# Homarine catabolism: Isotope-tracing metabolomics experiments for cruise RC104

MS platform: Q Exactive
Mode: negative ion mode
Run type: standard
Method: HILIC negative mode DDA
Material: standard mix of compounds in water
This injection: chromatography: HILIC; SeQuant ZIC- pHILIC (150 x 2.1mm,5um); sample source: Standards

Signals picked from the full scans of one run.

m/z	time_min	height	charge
176.0570	19.38	1.7e4	-
258.9441	19.40	2.3e4	-
274.9089	19.40	2.0e4	-
204.0883	19.40	1.3e4	-
96.9836	19.40	1.2e4	-
356.8942	19.40	1.0e4	-
151.0615	19.42	1.9e4	-
88.0028	19.42	1.9e4	-
227.0574	19.42	1.3e4	-
135.0382	19.42	1.3e4	-
250.9629	19.42	1.2e4	-
162.0300	19.42	1.2e4	-
228.9332	19.44	1.4e4	-
355.8705	19.44	1.3e4	-
212.3618	19.44	1.1e4	-
99.0439	19.44	1.0e4	-
264.9106	19.46	1.8e4	-
245.9137	19.46	1.8e4	-
265.4110	19.46	1.4e4	-
208.9493	19.48	4.2e4	-
271.9006	19.48	1.9e4	-
61.0028	19.48	1.7e4	-
169.0513	19.48	1.7e4	-
148.0619	19.48	1.6e4	-
187.9301	19.48	1.5e4	-
97.0031	19.48	1.3e4	-
172.0508	19.48	1.1e4	-
203.0571	19.48	1.1e4	-
76.9688	19.51	5.8e4	-
158.0463	19.51	2.0e4	-
130.0499	19.51	1.6e4	-
76.0027	19.53	2.4e4	-
83.9928	19.53	1.8e4	-
262.4138	19.53	1.4e4	-
108.0443	19.53	1.1e4	-
61.0365	19.55	2.1e4	-
93.0001	19.55	1.7e4	-
137.0539	19.55	1.4e4	-
134.9875	19.55	1.2e4	-
190.0615	19.55	1.2e4	-
